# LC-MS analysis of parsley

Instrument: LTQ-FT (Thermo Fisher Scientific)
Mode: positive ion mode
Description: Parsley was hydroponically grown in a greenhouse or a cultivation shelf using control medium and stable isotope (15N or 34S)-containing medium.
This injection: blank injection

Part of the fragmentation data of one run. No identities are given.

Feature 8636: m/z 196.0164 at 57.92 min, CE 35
mz,Abund
110.1170,35
121.0368,32
123.9910,23
133.0547,33
137.9697,799
139.0982,155
151.8726,82
153.0245,61
154.9129,999
163.1473,57
177.0296,152
178.1241,139
179.1849,35
186.9554,30

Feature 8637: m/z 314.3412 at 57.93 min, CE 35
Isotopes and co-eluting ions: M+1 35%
mz,Abund
154.1053,32
198.1308,27
254.1819,24
268.2304,63
271.1063,29
272.9367,266
278.9341,57
286.3458,999
291.1083,73
297.3462,54

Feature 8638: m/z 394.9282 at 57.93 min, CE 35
mz,Abund
131.0222,23
132.1753,21
201.1594,35
214.1400,32
215.0135,40
227.1277,25
237.0188,25
241.2802,58
242.9561,55
255.1910,139
265.1859,58
267.2784,50
289.3483,43
296.2659,32
301.1867,30
304.2575,29
310.8277,25
323.1273,52
331.3014,34
334.2754,66
335.2747,123
339.2745,34
348.7676,56
349.7004,43
351.1948,94
352.0633,96
353.3666,134
358.3660,64
361.4107,25
363.0713,37
367.8896,25
370.8934,32
373.8823,27
376.4556,717
377.4479,999
386.2881,71

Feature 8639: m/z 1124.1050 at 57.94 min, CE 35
mz,Abund
568.7768,295
666.2700,270
667.7381,455
778.0949,877
880.3086,99
891.1829,999
991.9406,221
1059.8232,439
1066.1812,516
1079.9998,306
1087.3386,185
1103.3821,294

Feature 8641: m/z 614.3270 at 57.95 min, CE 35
mz,Abund
198.9909,70
243.2614,87
265.1786,63
286.9532,80
295.8352,91
300.0981,76
335.6683,104
346.1418,116
350.3024,210
381.9651,113
490.3560,80
495.4315,62
500.3034,122
506.8077,150
508.4786,133
512.2119,187
515.3314,85
517.0695,77
521.2488,86
555.1469,104
567.9921,313
573.0107,198
575.5039,64
577.7206,429
578.4230,90
580.7981,126
584.3082,62
586.9895,152
591.3169,72
592.7264,85
595.3145,321
596.1924,999
597.3717,293
599.8988,110
603.5865,163
605.5350,135

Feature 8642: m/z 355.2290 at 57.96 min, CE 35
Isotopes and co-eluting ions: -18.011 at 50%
mz,Abund
133.0569,22
171.1977,22
224.9506,21
243.1873,27
267.1435,55
278.1241,21
313.6992,300
319.2281,48
327.3842,356
331.3591,39
332.0143,32
337.2884,999

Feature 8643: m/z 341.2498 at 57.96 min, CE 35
mz,Abund
109.0968,25
121.1637,43
135.0472,25
147.0655,33
149.1122,35
161.0392,30
247.2638,72
299.0315,37
305.2829,45
322.7499,116
323.3586,999

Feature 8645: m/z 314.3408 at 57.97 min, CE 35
mz,Abund
268.1601,28
272.9446,80
296.3431,999

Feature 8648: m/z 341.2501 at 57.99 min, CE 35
mz,Abund
107.1038,23
121.0035,27
135.0571,34
163.0240,23
175.1943,24
217.1642,24
247.2113,37
295.2551,35
305.2709,51
323.2587,999

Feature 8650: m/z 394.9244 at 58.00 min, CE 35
mz,Abund
147.1578,28
149.0824,47
154.9779,20
156.8678,35
159.0993,32
163.1887,50
170.1866,28
173.0947,28
197.0841,22
199.0813,22
201.0879,23
203.1896,20
223.2724,44
237.0141,42
239.0569,22
241.2936,37
282.8761,39
295.1951,38
305.1121,31
307.3134,33
316.3477,51
317.3786,34
329.8770,39
335.3318,63
336.4168,29
337.4064,26
350.1217,22
351.2609,35
352.2197,38
354.1551,40
359.2759,53
376.3113,224
377.3718,999
385.2144,69
389.8345,25

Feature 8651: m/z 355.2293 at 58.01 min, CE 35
mz,Abund
243.2818,21
255.2763,24
261.2256,23
267.0771,38
294.6930,31
297.2795,21
308.3668,27
309.2128,28
313.8453,278
319.2667,41
337.3497,999

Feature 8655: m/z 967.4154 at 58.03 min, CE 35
mz,Abund
488.3464,313
616.7065,169
683.2827,224
792.7987,123
814.5009,213
840.3609,524
847.7076,467
923.3777,999
931.6949,358
943.8696,423
944.5567,525
948.8120,237
950.1151,335

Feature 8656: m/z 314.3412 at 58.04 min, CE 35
mz,Abund
273.0772,89
286.3554,436
296.3501,999
297.1600,22

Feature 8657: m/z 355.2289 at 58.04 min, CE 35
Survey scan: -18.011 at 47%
mz,Abund
313.8376,128
319.3238,37
326.4001,999
331.8748,30
337.2948,518

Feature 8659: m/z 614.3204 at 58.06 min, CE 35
mz,Abund
238.8037,71
253.0868,80
267.3306,136
283.1536,95
287.0360,146
309.2858,112
331.2746,146
375.6716,264
404.3953,81
425.2769,116
429.0308,102
448.2305,125
454.0708,75
467.8531,100
505.1830,115
521.5113,112
523.8571,84
542.5527,93
545.7332,126
547.1843,91
554.5551,80
559.1953,86
567.4147,124
568.1895,322
569.4789,63
571.6407,353
572.9103,336
587.3995,66
590.8381,209
594.7017,259
595.5667,460
596.3981,999
597.3053,470
605.3708,311
608.6088,237
610.3201,129

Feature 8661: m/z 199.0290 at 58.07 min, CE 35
mz,Abund
66.9282,61
68.9278,169
71.0625,33
72.1042,61
79.0700,73
81.0120,132
83.0550,253
84.0150,25
84.9764,26
86.0384,68
93.1065,106
95.0648,145
97.0745,266
98.0817,45
100.0222,100
107.0242,131
108.9827,55
111.0686,171
113.9825,70
121.0771,140
125.0154,67
127.9829,87
135.0682,48
139.0960,34
158.0337,999
171.1076,41
181.1693,68

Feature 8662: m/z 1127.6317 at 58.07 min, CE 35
mz,Abund
873.6187,607
936.4951,999
1011.4575,109
1051.2844,596
1091.7255,121
1108.8088,181
1111.6785,657
1113.3296,477

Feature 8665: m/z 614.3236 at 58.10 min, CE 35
mz,Abund
251.1105,60
270.2859,65
286.2265,73
287.2546,74
288.0844,57
307.1812,152
308.8192,92
343.0070,95
346.3289,142
378.2289,70
408.1598,91
436.4509,81
439.4714,81
448.1572,87
460.2980,112
463.2707,77
471.3540,76
475.3217,54
492.4738,96
509.5223,174
520.9446,98
521.5925,69
540.3063,61
547.1816,125
567.7759,276
568.6733,196
570.3761,160
572.5444,80
573.4881,91
577.1606,116
577.9424,89
593.1393,95
595.9695,999
597.1865,417
597.8596,94
604.9821,84

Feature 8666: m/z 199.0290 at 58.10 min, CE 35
mz,Abund
66.9582,39
68.9786,118
71.0023,27
71.9819,82
78.9846,58
80.9691,145
83.0843,214
84.9927,22
85.9758,69
93.0414,127
94.9923,113
96.1167,40
96.9787,303
98.0964,21
100.1081,79
106.9705,147
109.0786,44
110.9587,137
111.9576,21
114.0343,81
121.0681,162
123.0785,26
125.1241,56
128.1413,77
135.0539,38
138.0746,27
155.1191,21
157.9658,999
163.0675,62
171.1859,37
180.1840,29
181.1564,115

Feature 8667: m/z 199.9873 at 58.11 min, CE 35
mz,Abund
158.9650,999
182.1216,30

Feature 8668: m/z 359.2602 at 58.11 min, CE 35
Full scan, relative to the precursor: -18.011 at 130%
mz,Abund
102.1085,23
106.0540,68
251.3022,38
286.3107,23
296.2703,101
297.3464,27
313.3334,25
317.8964,50
323.1964,88
341.3614,999

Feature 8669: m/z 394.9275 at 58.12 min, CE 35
mz,Abund
132.8719,21
159.1391,29
171.1230,22
211.0862,28
227.1305,27
231.0992,57
239.2078,60
241.2360,20
255.2441,44
279.1316,28
280.3007,25
282.3201,41
293.1954,27
320.9517,32
335.3218,42
337.0702,58
338.7573,53
350.0846,36
351.0913,71
352.9632,34
353.7033,48
369.0049,34
376.2791,393
377.3629,999
379.4091,113
380.4693,79
384.1867,22

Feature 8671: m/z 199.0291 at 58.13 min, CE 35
mz,Abund
67.0533,80
69.0274,156
71.9663,72
79.0453,74
80.9695,183
82.0692,39
83.0670,333
84.1065,43
85.0491,24
86.0477,49
93.0813,122
95.1011,153
97.0705,277
99.9882,133
107.1238,184
109.0717,29
111.1006,148
112.0452,35
114.1493,88
120.9946,170
124.1119,45
125.0916,47
128.1084,113
135.1229,52
139.0369,30
142.1100,24
156.0792,41
157.8963,999
163.1451,74
171.0392,44
180.1390,82
181.1321,134

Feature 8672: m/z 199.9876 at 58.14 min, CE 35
mz,Abund
158.9977,999
181.2319,22
182.0678,27

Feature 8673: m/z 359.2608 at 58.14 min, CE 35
mz,Abund
102.1045,28
105.9977,38
315.3509,22
323.2001,55
340.4198,999
341.3548,444

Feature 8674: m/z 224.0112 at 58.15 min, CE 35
mz,Abund
152.0021,31
153.1265,88
165.1158,28
178.2277,24
182.8978,999
196.2191,37
200.9564,104
205.1498,81
206.1257,96
207.0879,371
208.1257,182
209.9812,24

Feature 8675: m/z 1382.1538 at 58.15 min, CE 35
mz,Abund
1363.9917,999
1367.6588,530

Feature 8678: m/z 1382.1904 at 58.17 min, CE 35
mz,Abund
444.2994,238
996.1538,999
1323.9359,750
1363.7124,251

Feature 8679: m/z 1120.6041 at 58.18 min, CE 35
mz,Abund
765.9061,852
890.4143,999
990.0994,112
1092.8671,417
1110.9513,441

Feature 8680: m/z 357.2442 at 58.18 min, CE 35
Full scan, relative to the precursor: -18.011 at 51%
mz,Abund
133.0971,41
263.3322,48
296.1943,52
297.2439,30
311.2381,24
314.3886,82
315.9016,61
321.2679,128
326.9703,20
333.8220,22
339.3596,999
